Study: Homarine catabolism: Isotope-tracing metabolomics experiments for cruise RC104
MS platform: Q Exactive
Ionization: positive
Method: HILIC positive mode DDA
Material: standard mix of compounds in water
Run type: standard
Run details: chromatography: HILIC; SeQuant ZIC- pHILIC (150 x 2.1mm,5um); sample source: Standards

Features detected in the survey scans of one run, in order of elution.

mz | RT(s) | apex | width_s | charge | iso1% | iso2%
256.9757 | 1060 | 9.2e3 | 89 | - | - | -
115.5574 | 1062 | 6.6e3 | 14 | - | - | -
156.9454 | 1062 | 6.6e3 | 19 | - | - | -
390.9394 | 1063 | 1.0e4 | 32 | - | - | -
117.0661 | 1064 | 8.1e3 | 50 | - | - | -
91.0296 | 1066 | 2.4e4 | 203 | - | - | -
317.9533 | 1066 | 8.3e3 | 63 | - | - | -
172.9584 | 1066 | 8.0e3 | 29 | - | - | -
95.5460 | 1067 | 1.0e4 | 84 | - | - | -
159.0157 | 1067 | 8.0e3 | 19 | - | - | -
173.0169 | 1067 | 7.7e3 | 15 | - | - | -
211.1077 | 1067 | 7.6e3 | 11 | - | - | -
108.0560 | 1068 | 9.1e3 | 84 | - | - | -
258.9873 | 1068 | 7.9e3 | 41 | - | - | -
101.0350 | 1068 | 7.3e3 | 13 | - | - | -
345.9157 | 1070 | 9.3e3 | 220 | - | - | -
270.0111 | 1070 | 8.4e3 | 48 | - | - | -
434.9294 | 1070 | 8.1e3 | 42 | - | - | -
243.2067 | 1070 | 7.7e3 | 26 | - | - | -
188.9234 | 1071 | 1.0e4 | 30 | - | - | -
102.0554 | 1071 | 9.7e3 | 39 | - | - | -
149.0597 | 1071 | 8.6e3 | 23 | - | - | -
162.0454 | 1073 | 9.1e3 | 15 | - | - | -
289.9583 | 1073 | 6.9e3 | 36 | - | - | -
334.9648 | 1073 | 6.6e3 | 37 | - | - | -
122.9700 | 1074 | 1.1e4 | 76 | - | - | -
142.0045 | 1074 | 1.0e4 | 51 | - | - | -
420.3318 | 1074 | 8.6e3 | 17 | - | - | -
84.0813 | 1074 | 6.7e3 | 10 | - | - | -
324.2168 | 1076 | 1.1e4 | 140 | - | - | -
73.0783 | 1076 | 8.3e3 | 33 | - | - | -
208.1696 | 1076 | 7.6e3 | 34 | - | - | -
75.0941 | 1076 | 7.5e3 | 64 | - | - | -
165.0640 | 1077 | 3.0e4 | 109 | - | - | -
318.9875 | 1077 | 8.2e3 | 48 | - | - | -
150.0267 | 1077 | 7.2e3 | 67 | - | - | -
96.0547 | 1077 | 6.6e3 | 8 | - | - | -
198.0092 | 1078 | 2.9e4 | 39 | - | - | -
433.9332 | 1078 | 1.0e4 | 40 | - | - | -
222.0241 | 1078 | 9.9e3 | 21 | - | - | -
114.0664 | 1078 | 7.1e3 | 10 | - | - | -
120.0327 | 1078 | 6.8e3 | 11 | - | - | -
139.0293 | 1078 | 6.7e3 | 29 | - | - | -
243.2067 | 1080 | 8.4e3 | 23 | - | - | -
115.0592 | 1080 | 7.9e3 | 41 | - | - | -
186.1853 | 1080 | 6.7e3 | 18 | - | - | -
225.9841 | 1080 | 6.7e3 | 29 | - | - | -
199.1805 | 1081 | 9.7e3 | 143 | - | - | -
117.0661 | 1081 | 7.7e3 | 26 | - | - | -
333.9308 | 1081 | 7.3e3 | 18 | - | - | -
133.1336 | 1081 | 7.3e3 | 16 | - | - | -
99.1002 | 1081 | 7.1e3 | 26 | - | - | -
303.9589 | 1082 | 8.5e3 | 38 | - | - | -
236.8970 | 1082 | 7.3e3 | 23 | - | - | -
149.1173 | 1082 | 6.8e3 | 15 | - | - | -
290.2688 | 1085 | 9.4e3 | 25 | - | - | -
167.1066 | 1087 | 7.1e3 | 14 | - | - | -
275.9988 | 1087 | 6.7e3 | 11 | - | - | -
142.0047 | 1088 | 1.0e4 | 42 | - | - | -
121.9733 | 1088 | 8.7e3 | 55 | - | - | -
449.9107 | 1088 | 7.8e3 | 57 | - | - | -
321.9009 | 1088 | 6.7e3 | 11 | - | - | -
182.9662 | 1088 | 6.7e3 | 14 | - | - | -
96.0561 | 1088 | 6.7e3 | 23 | - | - | -
156.9826 | 1089 | 1.8e4 | 16 | - | - | -
230.0845 | 1089 | 7.6e3 | 26 | - | - | -
115.5574 | 1089 | 7.4e3 | 10 | - | - | -
202.0310 | 1090 | 8.7e3 | 29 | - | - | -
159.0157 | 1090 | 8.0e3 | 16 | - | - | -
378.9545 | 1090 | 7.0e3 | 12 | - | - | -
151.0965 | 1090 | 7.0e3 | 80 | - | - | -
132.9660 | 1092 | 1.3e4 | 40 | - | - | -
98.9846 | 1092 | 8.8e3 | 67 | - | - | -
159.1129 | 1092 | 7.0e3 | 15 | - | - | -
101.0350 | 1092 | 6.8e3 | 16 | - | - | -
134.0964 | 1092 | 6.5e3 | 16 | - | - | -
218.9488 | 1093 | 8.1e3 | 15 | - | - | -
142.1227 | 1095 | 8.9e3 | 24 | - | - | -
334.9648 | 1095 | 8.5e3 | 11 | - | - | -
275.9403 | 1095 | 8.4e3 | 73 | - | - | -
161.9989 | 1095 | 7.9e3 | 66 | - | - | -
89.0603 | 1095 | 7.8e3 | 20 | - | - | -
165.0509 | 1095 | 7.6e3 | 57 | - | - | -
87.0558 | 1095 | 7.4e3 | 22 | - | - | -
122.6884 | 1095 | 7.0e3 | 16 | - | - | -
178.9628 | 1095 | 6.6e3 | 67 | - | - | -
122.9700 | 1096 | 1.0e4 | 30 | - | - | -
99.0408 | 1096 | 1.0e4 | 40 | - | - | -
307.9562 | 1097 | 1.1e4 | 99 | - | - | -
260.9120 | 1097 | 7.7e3 | 51 | - | - | -
126.0350 | 1097 | 7.3e3 | 20 | - | - | -
96.0530 | 1099 | 6.8e3 | 14 | - | - | -
139.0502 | 1099 | 6.6e3 | 16 | - | - | -
260.0213 | 1100 | 1.0e4 | 32 | - | - | -
215.9610 | 1100 | 8.7e3 | 18 | - | - | -
200.9506 | 1100 | 7.0e3 | 25 | - | - | -
270.0111 | 1101 | 9.6e3 | 94 | - | - | -
405.9207 | 1101 | 7.5e3 | 10 | - | - | -
184.1809 | 1101 | 7.4e3 | 41 | - | - | -
149.0597 | 1101 | 7.1e3 | 10 | - | - | -
414.9804 | 1101 | 6.9e3 | 16 | - | - | -
300.9654 | 1103 | 8.5e3 | 38 | - | - | -
83.0861 | 1103 | 6.7e3 | 44 | - | - | -
142.9963 | 1103 | 6.5e3 | 16 | - | - | -
178.1227 | 1104 | 8.7e3 | 142 | - | - | -
102.0554 | 1104 | 8.4e3 | 103 | - | - | -
258.9874 | 1104 | 7.2e3 | 47 | - | - | -
88.0891 | 1106 | 1.0e4 | 15 | - | - | -
333.9307 | 1106 | 7.4e3 | 9 | - | - | -
152.1282 | 1106 | 6.8e3 | 8 | - | - | -
256.9874 | 1107 | 1.9e4 | 445 | - | - | -
290.2688 | 1107 | 9.2e3 | 54 | - | - | -
337.9401 | 1108 | 9.5e3 | 66 | - | - | -
378.9546 | 1108 | 8.0e3 | 43 | - | - | -
258.9287 | 1108 | 6.7e3 | 10 | - | - | -
167.1067 | 1108 | 6.5e3 | 7 | - | - | -
375.9426 | 1110 | 9.0e3 | 44 | - | - | -
197.1285 | 1110 | 7.8e3 | 18 | - | - | -
214.9359 | 1110 | 7.6e3 | 25 | - | - | -
114.0664 | 1110 | 7.3e3 | 11 | - | - | -
186.1853 | 1111 | 9.8e3 | 162 | - | - | -
188.9233 | 1111 | 7.8e3 | 37 | - | - | -
73.0783 | 1111 | 7.7e3 | 11 | - | - | -
170.9253 | 1112 | 7.7e3 | 8 | - | - | -
243.2067 | 1112 | 7.6e3 | 15 | - | - | -
221.9867 | 1112 | 7.0e3 | 10 | - | - | -
101.0350 | 1114 | 7.0e3 | 12 | - | - | -
221.0168 | 1115 | 2.6e4 | 313 | - | - | -
117.1025 | 1115 | 1.0e4 | 397 | - | - | -
392.2873 | 1115 | 8.0e3 | 14 | - | - | -
140.0818 | 1115 | 7.4e3 | 25 | - | - | -
102.0666 | 1115 | 7.2e3 | 12 | - | - | -
230.0844 | 1115 | 7.2e3 | 18 | - | - | -
139.0292 | 1115 | 6.7e3 | 20 | - | - | -
142.0055 | 1116 | 8.9e3 | 15 | - | - | -
222.0240 | 1116 | 8.2e3 | 32 | - | - | -
207.0921 | 1116 | 7.1e3 | 14 | - | - | -
273.2535 | 1118 | 2.0e4 | 170 | - | - | -
234.1851 | 1118 | 1.2e4 | 31 | - | - | -
88.0884 | 1118 | 8.6e3 | 17 | - | - | -
90.1112 | 1118 | 7.1e3 | 19 | - | - | -
122.9687 | 1119 | 2.0e4 | 6 | - | - | -
213.9247 | 1119 | 1.2e4 | 7 | - | - | -
214.2534 | 1119 | 8.5e3 | 5 | - | - | -
149.1172 | 1119 | 8.5e3 | 122 | - | - | -
134.0964 | 1119 | 7.2e3 | 9 | - | - | -
211.1076 | 1119 | 7.0e3 | 51 | - | - | -
320.1094 | 1119 | 6.9e3 | 7 | - | - | -
173.1285 | 1121 | 2.1e4 | 26 | - | - | -
148.1161 | 1121 | 1.3e4 | 32 | - | - | -
420.3317 | 1121 | 8.5e3 | 17 | - | - | -
98.9846 | 1121 | 7.9e3 | 80 | - | - | -
224.9874 | 1121 | 7.5e3 | 15 | - | - | -
226.1589 | 1121 | 6.9e3 | 20 | - | - | -
149.0597 | 1121 | 6.7e3 | 21 | - | - | -
99.0921 | 1122 | 1.4e4 | 40 | - | - | -
191.1026 | 1122 | 1.4e4 | 16 | - | - | -
209.0747 | 1122 | 1.2e4 | 26 | - | - | -
170.0270 | 1122 | 1.0e4 | 59 | - | - | -
112.0873 | 1122 | 6.8e3 | 13 | - | - | -
344.9551 | 1123 | 9.8e3 | 26 | - | - | -
88.0890 | 1125 | 1.2e4 | 26 | - | - | -
128.0707 | 1126 | 3.2e4 | 31 | - | - | -
129.1024 | 1126 | 1.1e4 | 116 | - | - | -
109.1015 | 1126 | 8.7e3 | 167 | - | - | -
362.9273 | 1126 | 8.1e3 | 10 | - | - | -
123.1120 | 1129 | 1.3e4 | 14 | - | - | -
251.1352 | 1129 | 1.0e4 | 29 | - | - | -
289.9582 | 1129 | 7.1e3 | 11 | - | - | -
210.1088 | 1130 | 1.6e4 | 22 | - | - | -
117.0661 | 1130 | 8.3e3 | 31 | - | - | -
121.9733 | 1130 | 7.8e3 | 43 | - | - | -
156.9827 | 1132 | 2.0e4 | 115 | - | - | -
142.1227 | 1132 | 9.6e3 | 20 | - | - | -
317.9532 | 1133 | 9.7e3 | 18 | - | - | -
222.0240 | 1133 | 8.0e3 | 47 | - | - | -
138.0662 | 1133 | 7.7e3 | 43 | - | - | -
172.1161 | 1133 | 7.6e3 | 7 | - | - | -
102.5359 | 1135 | 1.2e4 | 25 | - | - | -
403.9376 | 1135 | 1.1e4 | 53 | - | - | -
162.0454 | 1135 | 7.7e3 | 41 | - | - | -
197.1285 | 1135 | 7.7e3 | 21 | - | - | -
73.0784 | 1135 | 7.1e3 | 36 | - | - | -
100.0509 | 1135 | 6.7e3 | 57 | - | - | -
449.9106 | 1136 | 9.5e3 | 72 | - | - | -
101.1077 | 1136 | 9.5e3 | 24 | - | - | -
144.9274 | 1136 | 8.1e3 | 11 | - | - | -
157.1336 | 1137 | 7.6e3 | 34 | - | - | -
122.6885 | 1140 | 7.4e3 | 21 | - | - | -
184.1808 | 1140 | 7.3e3 | 33 | - | - | -
218.9488 | 1141 | 7.8e3 | 48 | - | - | -
162.1277 | 1141 | 7.8e3 | 34 | - | - | -
162.9844 | 1143 | 7.2e3 | 19 | - | - | -
98.0798 | 1144 | 8.1e3 | 33 | - | - | -
172.9585 | 1144 | 6.9e3 | 30 | - | - | -
230.0845 | 1146 | 8.6e3 | 90 | - | - | -
83.0861 | 1146 | 8.2e3 | 34 | - | - | -
256.9756 | 1146 | 7.1e3 | 15 | - | - | -
87.0558 | 1147 | 6.8e3 | 12 | - | - | -
138.0275 | 1148 | 1.0e4 | 73 | - | - | -
